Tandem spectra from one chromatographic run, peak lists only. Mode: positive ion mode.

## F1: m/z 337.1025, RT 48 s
121.102/0.21,
138.028/0.18,
210.989/0.24,
225.101/0.25,
255.110/0.15,
334.027/0.17,
335.218/0.16,
337.103/1.00

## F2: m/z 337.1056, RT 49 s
114.116/0.11,
144.953/0.14,
159.997/0.11,
190.047/0.12,
198.178/0.15,
222.995/0.18,
223.230/0.06,
227.121/0.18,
235.213/0.09,
248.293/0.16,
254.949/0.12,
258.860/0.10,
284.169/0.07,
294.938/0.13,
295.188/0.14,
313.153/0.15,
322.131/0.14,
334.122/0.06,
335.193/0.13,
337.103/1.00

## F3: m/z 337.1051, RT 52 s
184.932/0.26,
209.083/0.15,
225.080/0.21,
226.223/0.16,
253.001/0.30,
261.892/0.23,
279.008/0.17,
296.081/0.26,
303.310/0.22,
322.299/0.24,
335.186/0.21,
335.226/0.26,
337.101/1.00

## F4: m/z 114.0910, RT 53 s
95.012/0.27,
97.066/0.24,
98.772/0.09,
114.090/1.00

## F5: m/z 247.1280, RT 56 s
97.990/0.27,
120.844/0.29,
133.104/0.15,
135.052/1.00,
153.059/0.34,
187.106/0.39,
201.127/0.37,
212.104/0.33,
224.809/0.11,
245.145/0.38,
247.131/0.40

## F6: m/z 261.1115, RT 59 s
109.103/0.07,
130.044/0.20,
137.031/0.29,
149.069/0.18,
165.084/0.28,
166.974/0.23,
170.059/0.24,
185.975/0.19,
188.946/0.12,
196.915/0.22,
197.122/0.19,
214.077/0.22,
224.975/0.18,
225.128/0.25,
237.879/0.17,
241.011/0.27,
242.094/0.18,
243.052/0.17,
243.124/0.43,
243.225/0.19,
244.133/0.18,
261.109/1.00

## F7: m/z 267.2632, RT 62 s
111.961/0.71,
135.051/1.00,
157.087/1.00,
183.107/0.87,
220.951/0.73,
224.134/0.77,
241.800/0.27,
241.964/0.77,
246.124/0.81,
251.086/0.83,
258.750/0.65,
264.283/0.42,
265.152/0.81

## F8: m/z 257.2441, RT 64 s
119.086/0.37,
120.081/0.39,
128.987/0.15,
147.037/0.05,
163.078/0.28,
172.986/0.24,
176.970/0.22,
197.022/0.30,
224.976/0.35,
255.279/0.16,
257.242/1.00

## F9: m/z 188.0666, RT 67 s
118.068/0.94,
132.093/1.00,
141.982/0.96,
146.064/0.96,
155.025/0.85,
163.940/0.96,
163.963/0.47,
169.087/0.85,
171.068/0.85

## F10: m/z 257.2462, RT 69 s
116.929/0.34,
129.086/0.29,
166.954/0.28,
173.150/0.33,
179.071/0.25,
187.049/0.20,
187.976/0.32,
191.182/0.28,
198.018/0.15,
205.096/0.34,
209.187/0.41,
214.197/0.29,
217.014/0.27,
219.207/0.22,
224.212/0.28,
228.010/0.22,
231.934/0.27,
234.027/0.38,
236.950/0.28,
238.961/0.56,
239.155/0.07,
240.156/0.37,
257.243/1.00

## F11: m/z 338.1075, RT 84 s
187.223/0.33,
208.045/0.31,
221.076/0.40,
225.107/0.34,
226.076/0.44,
240.931/0.18,
241.117/0.10,
255.117/0.35,
291.696/0.33,
296.136/0.36,
301.223/0.10,
314.140/0.32,
319.112/0.31,
323.222/0.24,
335.032/0.10,
336.199/0.23,
338.108/1.00

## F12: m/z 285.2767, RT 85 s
89.061/0.29,
95.084/0.27,
123.113/0.35,
139.113/0.30,
145.118/0.35,
153.074/0.39,
171.141/0.29,
173.149/0.47,
183.112/0.28,
185.078/0.53,
190.918/0.52,
192.174/0.28,
205.184/0.43,
224.209/0.30,
228.097/0.29,
230.227/0.27,
239.241/0.33,
239.866/0.28,
240.153/0.35,
243.030/0.30,
243.232/0.32,
244.995/0.27,
245.896/0.34,
265.910/0.37,
266.245/0.27,
283.119/0.40,
283.156/0.67,
285.276/1.00

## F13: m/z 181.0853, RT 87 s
113.967/0.31,
135.123/0.21,
135.144/0.26,
141.959/1.00,
141.980/0.15,
159.966/0.39

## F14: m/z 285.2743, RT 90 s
124.166/0.28,
125.095/0.30,
133.996/0.14,
183.096/0.36,
242.079/0.37,
257.243/1.00,
264.083/0.11

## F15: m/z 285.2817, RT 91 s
91.878/1.00,
103.077/0.55,
163.149/0.79,
202.936/0.62,
226.903/0.71,
241.946/0.57,
242.829/0.50,
243.841/0.47,
243.875/0.36,
258.892/0.86,
259.049/0.91,
261.711/0.29,
263.230/0.60,
265.285/0.86,
267.031/0.57,
267.116/0.59,
283.151/0.98,
283.200/0.85

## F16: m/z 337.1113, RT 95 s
99.076/0.54,
151.928/0.67,
156.205/0.83,
208.111/0.87,
212.197/0.85,
214.916/0.94,
222.142/0.78,
225.103/1.00,
237.744/0.48,
240.061/0.30,
249.012/0.50,
250.018/0.63,
269.979/0.70,
276.073/0.80,
295.752/0.35,
298.871/0.85,
299.808/0.96,
303.237/0.63,
319.279/0.54,
322.166/0.72,
335.207/0.61

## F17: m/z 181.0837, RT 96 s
97.965/0.22,
105.136/0.22,
115.975/0.19,
118.947/0.14,
140.964/0.25,
141.958/1.00,
142.963/0.17,
157.974/0.18,
159.964/0.27,
165.099/0.25,
179.030/0.16

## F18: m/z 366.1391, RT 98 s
112.968/0.80,
154.071/0.29,
157.084/0.61,
245.288/0.80,
253.105/0.61,
253.153/0.95,
255.986/0.68,
314.151/0.61,
317.735/0.95,
326.098/1.00,
333.344/0.82,
352.359/0.21,
354.979/0.93,
356.184/0.73,
361.307/0.32

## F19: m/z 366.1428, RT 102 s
190.992/0.62,
197.797/0.16,
220.762/0.30,
233.069/0.36,
275.201/0.57,
303.091/0.49,
326.173/0.39,
347.330/0.33,
357.229/0.30,
361.723/0.11,
366.142/1.00

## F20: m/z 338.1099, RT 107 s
223.093/0.66,
242.227/0.49,
293.770/0.17,
311.177/1.00,
334.202/0.77

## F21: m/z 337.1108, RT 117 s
117.090/0.07,
118.131/0.06,
125.119/0.13,
126.949/0.09,
159.114/0.08,
232.131/0.09,
240.231/0.09,
247.971/0.09,
253.036/0.08,
275.268/0.10,
285.183/0.06,
285.284/0.09,
315.323/0.05,
319.351/0.13,
335.225/0.06,
337.107/1.00

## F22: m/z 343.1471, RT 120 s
105.033/1.00,
150.912/0.43,
163.072/0.55,
185.105/0.35,
294.901/0.17,
306.953/0.24,
313.203/0.29,
314.991/0.42,
327.080/0.33,
341.263/0.46

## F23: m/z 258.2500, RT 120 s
187.169/0.55,
212.032/0.73,
214.071/0.64,
214.993/0.75,
215.030/1.00,
215.188/0.48,
218.886/0.59,
230.935/0.61,
239.186/0.55,
239.207/0.52,
256.253/0.27

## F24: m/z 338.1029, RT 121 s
107.989/0.71,
182.967/0.86,
195.945/0.73,
199.064/0.67,
243.881/0.92,
308.902/0.92,
310.008/1.00

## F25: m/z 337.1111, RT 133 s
225.107/0.58,
246.287/0.69,
255.076/1.00,
275.089/0.76,
285.183/0.87,
321.200/0.95,
334.716/0.93

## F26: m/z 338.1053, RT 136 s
113.899/0.23,
142.859/0.05,
163.073/0.31,
175.069/0.35,
226.109/0.38,
239.038/0.19,
257.035/0.46,
287.055/0.33,
300.043/0.34,
313.139/0.37,
338.110/1.00

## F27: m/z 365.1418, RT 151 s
110.070/0.73,
129.034/0.70,
172.952/0.82,
183.813/0.75,
207.922/0.84,
215.962/0.64,
217.266/0.27,
243.102/0.66,
291.119/1.00,
296.982/0.29,
317.940/0.50,
348.911/0.48,
350.713/0.25,
363.190/0.43

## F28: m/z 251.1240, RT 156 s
135.054/0.71,
147.983/0.53,
198.091/1.00,
199.022/0.67,
212.151/0.82,
232.086/0.45,
249.138/0.41

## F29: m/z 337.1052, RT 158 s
81.049/0.18,
105.036/0.14,
135.040/0.15,
151.005/0.19,
223.090/0.41,
227.809/0.18,
240.882/0.12,
253.029/0.13,
290.942/0.14,
298.927/0.23,
308.116/0.18,
335.215/0.14,
337.102/1.00

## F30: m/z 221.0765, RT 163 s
106.040/0.95,
111.970/0.57,
119.883/0.54,
121.102/0.52,
122.971/0.56,
130.010/0.78,
161.091/0.52,
198.954/1.00,
200.070/0.79,
205.087/0.84,
206.069/0.35,
209.011/0.56,
209.054/0.68,
219.042/0.68,
219.086/0.56

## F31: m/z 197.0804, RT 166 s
79.090/0.27,
106.995/0.34,
136.050/0.34,
138.067/0.11,
141.052/0.24,
154.038/0.20,
179.065/0.40,
195.091/1.00

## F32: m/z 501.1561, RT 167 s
109.062/0.13,
179.951/0.13,
202.109/0.25,
242.070/0.18,
242.141/0.20,
269.075/0.17,
272.183/0.15,
284.149/0.14,
300.147/0.13,
337.040/0.15,
365.135/0.18,
374.910/0.13,
399.017/0.16,
407.101/0.14,
419.943/0.23,
433.532/0.06,
438.140/0.17,
467.066/0.23,
471.105/0.23,
481.456/0.14,
499.212/0.17,
501.155/1.00

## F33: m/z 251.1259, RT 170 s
93.024/0.05,
99.998/0.15,
128.982/0.04,
129.890/0.07,
149.031/0.12,
151.110/0.12,
153.025/0.10,
171.070/0.12,
172.103/0.15,
177.052/0.14,
178.105/0.17,
191.141/0.10,
191.981/0.17,
192.105/0.10,
209.031/0.13,
222.953/0.18,
232.070/0.16,
235.201/0.13,
240.141/0.09,
249.102/0.08,
251.123/1.00

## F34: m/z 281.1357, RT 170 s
139.938/0.29,
140.955/0.15,
162.027/0.42,
184.986/0.42,
185.081/0.57,
186.079/0.44,
195.177/0.42,
211.925/0.46,
213.068/0.64,
214.051/0.64,
247.134/0.37,
247.237/0.53,
257.034/0.46,
258.716/0.51,
258.946/0.66,
259.067/1.00,
263.084/0.57,
263.093/0.51,
265.135/0.31,
266.196/0.51,
268.068/0.98,
269.076/0.48,
278.158/0.40,
279.104/0.45,
279.117/0.31,
279.171/0.52,
281.137/0.39

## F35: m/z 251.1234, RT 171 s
116.042/0.16,
135.049/0.17,
168.922/0.19,
182.018/0.15,
187.071/0.21,
193.975/0.19,
196.843/0.23,
199.143/0.16,
201.069/0.20,
214.762/0.12,
216.806/0.22,
218.141/0.19,
221.118/0.18,
233.136/0.13,
235.088/0.08,
244.933/0.06,
247.970/0.17,
249.069/0.12,
249.116/0.13,
249.146/0.19,
251.125/1.00

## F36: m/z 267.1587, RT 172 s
99.037/0.35,
150.912/0.33,
153.121/0.44,
223.060/0.28,
229.220/0.38,
247.087/0.33,
249.108/0.63,
250.109/0.29,
251.118/0.32,
265.035/0.18,
265.097/0.29,
265.146/0.38,
267.159/1.00

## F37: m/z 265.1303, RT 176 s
75.014/0.68,
109.105/0.51,
139.075/0.37,
145.043/0.66,
152.029/0.55,
154.019/0.63,
156.053/0.45,
160.082/0.38,
173.094/0.46,
174.826/0.35,
185.973/0.38,
186.187/0.68,
189.095/0.57,
209.083/0.54,
217.087/0.44,
223.926/0.60,
230.019/0.48,
245.896/0.56,
249.104/0.56,
263.088/0.72,
263.135/1.00

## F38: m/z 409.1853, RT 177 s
124.990/0.66,
125.090/0.68,
128.048/0.83,
130.081/0.68,
164.060/0.63,
214.196/0.57,
235.088/0.66,
259.093/0.60,
261.161/0.62,
275.102/0.65,
276.143/0.74,
278.114/0.63,
288.060/0.89,
297.119/0.66,
301.050/0.78,
326.173/0.63,
343.268/0.68,
346.940/0.68,
349.060/0.65,
349.116/0.63,
355.196/0.60,
361.114/0.54,
362.193/0.58,
386.176/0.80,
394.224/0.74,
394.327/0.57,
407.187/1.00,
407.232/0.62

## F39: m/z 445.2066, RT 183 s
119.088/0.09,
139.078/0.10,
145.102/0.10,
147.082/0.10,
152.073/0.12,
159.119/0.09,
187.107/0.10,
189.094/0.09,
193.086/0.09,
196.084/0.10,
211.864/0.11,
214.103/0.11,
235.137/0.09,
236.132/0.10,
245.076/0.10,
247.133/0.15,
257.069/0.10,
265.100/0.12,
265.142/1.00,
280.123/0.12,
283.147/0.17,
300.177/0.09,
324.992/0.11,
333.112/0.11,
349.057/0.10,
351.997/0.13,
414.126/0.10,
442.683/0.11

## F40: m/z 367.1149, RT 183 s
110.980/0.11,
130.119/0.05,
140.945/0.10,
159.034/0.10,
162.928/0.08,
165.089/0.10,
205.113/0.07,
218.809/0.10,
219.118/0.07,
223.884/0.10,
229.099/0.09,
247.122/0.08,
255.753/0.13,
256.049/0.08,
262.046/0.09,
282.039/0.08,
285.263/0.09,
305.084/0.11,
308.724/0.07,
337.924/0.07,
348.128/0.10,
349.213/0.08,
364.188/0.05,
364.291/0.12,
365.088/0.09,
365.134/0.61,
365.197/0.07,
367.113/1.00

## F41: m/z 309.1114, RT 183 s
94.023/0.39,
165.084/0.25,
167.080/0.38,
169.090/0.35,
189.064/0.25,
202.086/0.37,
203.111/0.26,
211.075/1.00,
215.045/0.33,
219.086/0.25,
225.003/0.30,
227.178/0.29,
229.130/0.40,
236.059/0.27,
242.066/0.27,
247.068/0.20,
261.100/0.34,
265.006/0.13,
270.084/0.32,
281.040/0.40,
288.916/0.28,
291.094/0.30,
292.026/0.33,
307.114/0.25,
307.152/0.29

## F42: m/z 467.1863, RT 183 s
169.911/0.16,
173.057/0.22,
212.081/0.17,
279.028/0.21,
281.137/0.16,
292.135/0.25,
315.044/0.20,
328.096/0.18,
333.104/0.13,
355.020/0.17,
359.146/0.07,
362.125/0.32,
364.675/0.17,
367.073/0.16,
396.171/0.21,
402.651/0.10,
404.374/0.06,
414.138/0.20,
430.044/0.18,
432.868/0.09,
447.118/0.23,
451.284/0.10,
459.652/0.16,
462.409/0.06,
467.191/1.00

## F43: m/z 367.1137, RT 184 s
129.072/0.14,
157.984/0.12,
178.068/0.17,
190.113/0.17,
191.067/0.17,
195.071/0.15,
195.144/0.11,
199.081/0.13,
216.264/0.19,
222.178/0.14,
230.089/0.14,
265.181/0.17,
274.100/0.14,
282.186/0.13,
293.068/0.17,
294.108/0.20,
294.774/0.13,
297.037/0.14,
301.081/0.11,
313.967/0.19,
315.122/0.11,
321.067/0.13,
349.209/0.19,
364.230/0.14,
365.081/0.16,
365.133/0.92,
365.199/0.13,
367.112/1.00

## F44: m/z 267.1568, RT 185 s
95.032/0.20,
103.072/0.28,
107.055/0.19,
115.047/0.16,
117.071/0.32,
129.082/0.32,
133.067/0.20,
144.058/0.18,
170.018/0.23,
172.048/0.19,
173.056/0.21,
178.999/0.13,
189.050/0.16,
189.121/0.14,
190.061/0.23,
190.091/0.23,
192.042/0.26,
205.083/0.45,
216.082/0.25,
245.048/0.35,
249.101/0.28,
250.119/0.29,
250.144/0.20,
253.175/0.23,
265.105/0.33,
265.111/0.22,
265.143/0.46,
267.158/1.00

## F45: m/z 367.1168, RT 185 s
98.063/0.09,
115.094/0.10,
141.061/0.08,
185.086/0.09,
189.839/0.06,
194.971/0.07,
205.096/0.06,
207.065/0.15,
213.271/0.06,
217.055/0.07,
225.098/0.07,
233.121/0.08,
239.112/0.09,
247.917/0.09,
248.127/0.08,
266.089/0.09,
269.084/0.07,
300.146/0.08,
301.140/0.06,
306.114/0.08,
324.669/0.10,
333.182/0.08,
341.052/0.07,
355.208/0.13,
363.987/0.10,
365.136/1.00,
365.198/0.09,
367.113/0.95

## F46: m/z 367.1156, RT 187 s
111.053/0.07,
160.876/0.06,
169.051/0.09,
171.834/0.06,
196.902/0.06,
202.927/0.07,
214.080/0.06,
217.119/0.08,
223.039/0.06,
224.090/0.06,
226.099/0.06,
230.741/0.08,
232.073/0.07,
234.060/0.09,
234.124/0.09,
249.122/0.07,
277.086/0.07,
278.084/0.07,
301.136/0.06,
313.703/0.07,
319.233/0.09,
330.107/0.07,
351.149/0.06,
355.755/0.07,
363.447/0.07,
364.773/0.08,
365.136/0.80,
367.116/1.00

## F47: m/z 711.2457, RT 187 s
188.052/0.22,
225.083/0.17,
281.103/0.27,
287.071/0.20,
310.201/0.20,
319.151/0.21,
329.116/0.19,
348.149/0.17,
365.138/0.42,
367.054/0.19,
367.117/1.00,
367.195/0.18,
367.343/0.17,
368.111/0.20,
368.124/0.21,
368.134/0.43,
371.176/0.17,
388.044/0.17,
415.195/0.21,
454.193/0.21,
511.015/0.19,
515.145/0.19,
521.080/0.17,
536.167/0.18,
538.151/0.18,
547.299/0.23,
576.191/0.18,
647.625/0.26

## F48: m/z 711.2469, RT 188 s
234.128/0.24,
235.148/0.30,
253.181/0.37,
263.106/0.30,
265.293/0.33,
321.120/0.25,
335.072/0.27,
365.138/0.56,
366.203/0.21,
367.112/1.00,
368.116/0.65,
369.180/0.26,
369.218/0.28,
370.141/0.31,
385.198/0.23,
395.164/0.30,
439.159/0.29,
461.120/0.22,
466.246/0.23,
476.114/0.27,
524.210/0.21,
532.559/0.29,
537.610/0.30,
577.127/0.23,
591.953/0.25,
598.245/0.23,
619.084/0.22,
628.190/0.24

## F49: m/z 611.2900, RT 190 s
143.874/0.34,
179.828/0.28,
233.099/0.23,
249.144/0.23,
253.086/0.24,
253.156/0.31,
267.121/0.30,
267.156/1.00,
268.164/0.24,
271.096/0.41,
281.140/0.24,
289.159/0.44,
292.948/0.23,
339.040/0.23,
342.155/0.32,
343.025/0.26,
355.226/0.29,
359.097/0.23,
365.132/0.39,
366.132/0.55,
381.175/0.36,
437.135/0.30,
516.144/0.26,
522.153/0.26,
524.087/0.27,
532.643/0.30,
609.151/0.26,
609.687/0.23

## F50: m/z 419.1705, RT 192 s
91.105/0.31,
117.064/0.37,
121.071/0.32,
145.063/0.32,
146.069/0.39,
152.047/0.36,
153.054/0.32,
156.051/0.34,
173.057/1.00,
174.027/0.41,
190.063/0.33,
205.027/0.44,
205.082/0.47,
217.080/0.61,
231.101/0.32,
235.070/0.31,
235.100/0.80,
264.075/0.42,
265.102/0.70,
266.109/0.37,
271.109/0.36,
290.159/0.36,
297.037/0.32,
302.056/0.32,
377.070/0.34,
385.223/0.45,
401.162/0.55,
416.767/0.42

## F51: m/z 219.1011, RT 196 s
98.079/0.29,
110.095/0.52,
111.041/0.23,
116.059/0.29,
120.088/0.39,
131.047/0.22,
141.068/0.37,
157.027/0.52,
157.065/0.37,
166.045/0.49,
170.078/0.42,
186.065/0.28,
189.056/0.25,
189.113/0.36,
190.100/0.29,
209.069/0.46,
217.105/0.35,
219.098/1.00

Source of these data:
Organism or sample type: Homo sapiens
MS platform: maXis
Study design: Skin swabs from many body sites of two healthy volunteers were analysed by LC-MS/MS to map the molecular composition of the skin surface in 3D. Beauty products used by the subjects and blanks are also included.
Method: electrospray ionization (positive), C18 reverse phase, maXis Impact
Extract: ethanol-water (1:1)
Clinical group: healthy
Material: skin swab
Dataset: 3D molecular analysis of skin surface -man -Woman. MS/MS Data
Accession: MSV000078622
